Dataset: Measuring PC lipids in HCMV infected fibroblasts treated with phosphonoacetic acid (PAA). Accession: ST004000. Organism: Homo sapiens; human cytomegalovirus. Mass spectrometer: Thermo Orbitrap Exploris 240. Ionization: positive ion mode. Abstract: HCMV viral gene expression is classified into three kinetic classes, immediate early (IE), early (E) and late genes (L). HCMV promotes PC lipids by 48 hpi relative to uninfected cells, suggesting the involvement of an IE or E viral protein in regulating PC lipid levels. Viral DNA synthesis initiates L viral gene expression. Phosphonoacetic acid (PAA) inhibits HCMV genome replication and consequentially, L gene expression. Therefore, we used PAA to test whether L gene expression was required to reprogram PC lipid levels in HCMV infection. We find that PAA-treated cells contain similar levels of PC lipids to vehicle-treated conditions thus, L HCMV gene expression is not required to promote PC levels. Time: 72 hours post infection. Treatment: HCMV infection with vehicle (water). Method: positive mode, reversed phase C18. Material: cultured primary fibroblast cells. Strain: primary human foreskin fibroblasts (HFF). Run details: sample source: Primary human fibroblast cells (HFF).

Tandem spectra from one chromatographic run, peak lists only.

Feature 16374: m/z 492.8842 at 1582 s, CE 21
-----
(102.1278, 1000),
(202.0779, 422),
(158.9645, 154),
(492.8826, 80),
(367.8930, 56),
(203.0841, 55),
(266.2515, 54),
(88.9648, 51)
-----

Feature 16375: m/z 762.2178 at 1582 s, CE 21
-----
(762.2153, 1000),
(184.0735, 328),
(283.8752, 152),
(295.8740, 151),
(205.1428, 149),
(146.9651, 144),
(252.9242, 140),
(532.3124, 138)
-----

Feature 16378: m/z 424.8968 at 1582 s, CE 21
-----
(202.0773, 1000),
(158.9640, 739),
(424.8948, 265),
(288.9209, 225),
(203.0849, 179),
(105.0530, 169),
(421.0532, 154),
(301.8672, 142),
(171.8962, 131)
-----

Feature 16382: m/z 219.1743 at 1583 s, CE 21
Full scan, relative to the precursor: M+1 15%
-----
(219.1743, 1000),
(75.4731, 33),
(120.2503, 32),
(97.4416, 31),
(69.1468, 30),
(70.7174, 30),
(68.6624, 29),
(71.6681, 27),
(85.6866, 27)
-----

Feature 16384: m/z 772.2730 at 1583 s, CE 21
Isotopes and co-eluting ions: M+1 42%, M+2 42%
-----
(772.2715, 1000),
(184.0735, 532),
(638.0541, 499),
(625.1351, 426),
(223.9388, 424),
(280.1361, 423),
(691.4636, 419),
(321.0799, 413),
(665.2201, 410),
(279.0562, 393)
-----

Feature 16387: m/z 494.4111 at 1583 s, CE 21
-----
(102.1277, 1000),
(380.3711, 878),
(163.2004, 798),
(487.0411, 777),
(470.0306, 715),
(62.9682, 660)
-----

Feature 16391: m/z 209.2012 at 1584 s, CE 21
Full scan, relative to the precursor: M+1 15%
-----
(209.2012, 1000),
(149.0234, 15),
(194.1340, 10),
(135.0807, 9),
(55.9393, 8)
-----

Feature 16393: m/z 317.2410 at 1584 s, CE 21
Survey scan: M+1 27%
-----
(102.1276, 1000),
(299.1617, 419),
(261.0121, 173),
(87.0522, 147),
(60.0546, 130)
-----

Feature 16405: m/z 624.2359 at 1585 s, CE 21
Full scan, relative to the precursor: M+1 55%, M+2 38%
-----
(624.2369, 1000),
(221.0842, 371),
(239.0943, 366),
(197.0063, 308),
(295.1046, 302),
(369.1211, 289),
(127.8475, 258),
(233.2933, 239),
(89.9862, 237)
-----

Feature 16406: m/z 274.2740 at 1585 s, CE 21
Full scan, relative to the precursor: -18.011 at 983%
-----
(274.2742, 1000),
(167.1115, 35),
(126.9083, 29)
-----

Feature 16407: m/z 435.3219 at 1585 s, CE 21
-----
(51.0323, 1000),
(343.0963, 937),
(183.8531, 931),
(324.7791, 864),
(149.8998, 829)
-----

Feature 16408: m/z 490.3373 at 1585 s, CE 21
-----
(191.2119, 1000),
(118.9095, 995),
(69.9265, 958),
(102.1275, 950),
(322.7794, 914)
-----

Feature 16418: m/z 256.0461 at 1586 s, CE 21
-----
(256.0459, 1000),
(194.0092, 719),
(203.0858, 142),
(88.0756, 87),
(102.0912, 60)
-----

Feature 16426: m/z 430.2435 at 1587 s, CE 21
-----
(203.0853, 1000),
(158.9640, 883),
(430.2441, 339),
(98.9843, 297),
(317.1663, 178),
(407.2880, 164),
(418.1783, 157),
(345.9369, 149)
-----

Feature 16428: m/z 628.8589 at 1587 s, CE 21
-----
(203.0861, 1000),
(158.9640, 311),
(570.4964, 223),
(381.2422, 176),
(354.2645, 173),
(150.1866, 164),
(73.0798, 162),
(81.8921, 154)
-----

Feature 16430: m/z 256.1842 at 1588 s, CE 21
-----
(256.1841, 1000),
(194.0093, 126),
(203.0851, 26),
(88.0756, 13)
-----

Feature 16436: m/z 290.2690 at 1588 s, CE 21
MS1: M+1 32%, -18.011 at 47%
-----
(290.2692, 1000),
(203.0854, 374),
(68.0430, 80),
(196.8686, 75),
(100.0606, 66)
-----

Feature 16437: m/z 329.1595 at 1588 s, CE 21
-----
(98.9842, 1000),
(129.0182, 548),
(132.0360, 506),
(52.9817, 492),
(139.0028, 480),
(321.9579, 444),
(324.3056, 437),
(78.9828, 434),
(205.2342, 431),
(122.0185, 419),
(53.9692, 419),
(50.0006, 411),
(51.9736, 408)
-----

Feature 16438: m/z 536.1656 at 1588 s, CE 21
-----
(203.0854, 1000),
(536.1646, 603),
(299.0619, 301),
(415.0370, 274),
(281.0508, 193),
(345.7438, 191),
(170.8674, 180)
-----

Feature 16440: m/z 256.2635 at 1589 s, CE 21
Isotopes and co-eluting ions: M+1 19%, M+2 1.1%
-----
(256.2633, 1000),
(194.0093, 51)
-----

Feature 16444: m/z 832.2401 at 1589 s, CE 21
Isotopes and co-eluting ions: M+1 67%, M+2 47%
-----
(832.2391, 1000),
(355.0698, 532),
(299.0621, 166),
(221.0847, 106),
(429.0905, 68),
(281.0503, 63),
(356.0699, 62),
(239.0948, 54),
(359.0293, 50),
(149.0449, 49),
(516.9765, 48),
(155.0704, 47),
(236.8505, 41)
-----

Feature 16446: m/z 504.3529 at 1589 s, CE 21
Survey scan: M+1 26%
-----
(102.1276, 1000),
(265.6060, 215),
(149.6593, 188),
(115.4005, 182),
(104.3984, 181),
(78.5463, 170),
(61.4552, 168),
(88.0509, 164),
(202.6140, 164),
(65.8833, 161),
(60.1851, 159),
(151.2096, 155),
(91.2283, 151)
-----

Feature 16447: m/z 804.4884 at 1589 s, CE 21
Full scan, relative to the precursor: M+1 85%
-----
(804.4907, 1000),
(133.0858, 193),
(89.0599, 125),
(216.8537, 119),
(485.2698, 111),
(225.1284, 108),
(221.0831, 103),
(789.5771, 101),
(528.7846, 97)
-----

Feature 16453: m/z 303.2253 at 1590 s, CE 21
-----
(102.1278, 1000),
(237.1339, 349),
(60.8943, 219),
(118.9671, 214),
(117.8982, 198),
(135.0280, 190),
(152.9794, 175),
(143.8392, 171),
(143.0594, 168)
-----

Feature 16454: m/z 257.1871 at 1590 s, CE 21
-----
(257.1877, 1000),
(195.0126, 124),
(80.0551, 37),
(184.9631, 30),
(94.1322, 25)
-----

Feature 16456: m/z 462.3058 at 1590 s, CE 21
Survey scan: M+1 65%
-----
(60.0809, 1000),
(462.3092, 531),
(358.8998, 372),
(125.0542, 364),
(68.9382, 337),
(387.0930, 335),
(286.7461, 322),
(73.0930, 312)
-----

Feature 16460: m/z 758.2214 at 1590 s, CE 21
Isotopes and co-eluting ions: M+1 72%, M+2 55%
-----
(758.2214, 1000),
(299.0618, 270),
(359.0283, 156),
(355.0703, 143),
(429.0890, 134),
(415.0359, 122),
(203.0858, 121),
(503.1067, 107),
(281.0513, 84),
(225.0429, 75),
(149.0446, 69),
(221.0844, 59),
(341.0175, 43),
(167.0554, 42),
(184.0729, 35),
(295.1044, 32),
(379.9391, 26),
(256.1664, 25),
(575.5723, 23),
(114.8757, 23),
(135.1673, 23)
-----

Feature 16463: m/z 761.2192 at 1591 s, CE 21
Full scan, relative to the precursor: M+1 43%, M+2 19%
-----
(761.2186, 1000),
(184.0732, 642),
(203.0851, 447),
(105.0700, 111),
(301.0586, 107),
(640.7457, 107),
(300.0611, 105),
(333.7520, 96),
(440.1507, 88),
(431.9676, 86),
(283.0470, 83),
(135.9405, 83)
-----

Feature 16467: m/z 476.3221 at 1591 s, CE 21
-----
(74.0965, 1000),
(158.9639, 490),
(95.0184, 306),
(446.0529, 306),
(441.9173, 304),
(162.9628, 287),
(241.2619, 271),
(236.9325, 258)
-----

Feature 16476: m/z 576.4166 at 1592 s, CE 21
-----
(102.1277, 1000),
(576.4167, 342),
(372.9034, 177),
(294.7326, 168),
(466.8836, 164),
(302.7982, 160),
(152.9514, 153),
(374.9326, 145),
(231.8883, 142),
(400.7151, 140),
(137.0971, 140),
(530.3041, 140),
(134.8820, 138),
(531.8831, 137),
(439.7560, 136)
-----

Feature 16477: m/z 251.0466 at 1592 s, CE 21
-----
(251.0468, 1000),
(98.9843, 115),
(223.0756, 50),
(109.1012, 42),
(165.9727, 39),
(174.9926, 38),
(121.0526, 35)
-----

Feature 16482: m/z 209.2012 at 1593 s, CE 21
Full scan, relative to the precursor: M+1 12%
-----
(209.2010, 1000),
(149.0231, 24),
(135.0804, 11),
(136.8759, 6),
(167.0338, 6),
(199.7799, 5)
-----

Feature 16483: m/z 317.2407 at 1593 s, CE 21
-----
(102.1276, 1000),
(299.1611, 450),
(58.9460, 181),
(221.9350, 171),
(228.9279, 165),
(172.8400, 162),
(101.0450, 158)
-----

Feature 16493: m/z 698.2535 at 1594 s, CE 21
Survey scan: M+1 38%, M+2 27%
-----
(698.2544, 1000),
(221.0844, 459),
(225.0431, 251),
(239.0947, 242),
(295.1023, 237),
(202.0899, 206),
(369.1229, 193),
(299.0609, 173),
(102.1098, 149),
(485.7154, 142)
-----

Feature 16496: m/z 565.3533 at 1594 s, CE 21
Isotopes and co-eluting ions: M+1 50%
-----
(565.3543, 1000),
(133.0860, 191),
(556.8408, 185),
(398.3963, 117),
(170.1397, 104),
(171.0818, 99),
(352.9440, 97),
(330.1402, 96),
(136.9106, 93),
(223.7902, 85)
-----

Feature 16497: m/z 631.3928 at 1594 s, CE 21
-----
(631.3926, 1000),
(105.0700, 355),
(89.0598, 272),
(103.0466, 201),
(351.3016, 192),
(397.7502, 167),
(98.1318, 166),
(287.3000, 164),
(232.8705, 160)
-----

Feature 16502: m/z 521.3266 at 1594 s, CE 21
-----
(521.3283, 1000),
(385.1808, 249),
(202.0898, 215),
(133.0864, 185),
(496.1981, 181),
(513.3127, 172),
(223.2236, 168),
(475.7910, 160),
(221.1170, 137)
-----

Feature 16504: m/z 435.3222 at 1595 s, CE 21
-----
(98.9843, 1000),
(327.2541, 841),
(85.9974, 813),
(84.9697, 778)
-----

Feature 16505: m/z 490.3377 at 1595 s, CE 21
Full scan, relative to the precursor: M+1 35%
-----
(100.1119, 1000),
(88.1120, 943),
(73.8982, 514),
(171.0730, 509),
(223.0842, 482),
(488.8120, 481)
-----

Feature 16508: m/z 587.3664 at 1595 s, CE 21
-----
(587.3651, 1000),
(133.0860, 170),
(555.6699, 155),
(578.8508, 152),
(318.9521, 148),
(218.8658, 141)
-----
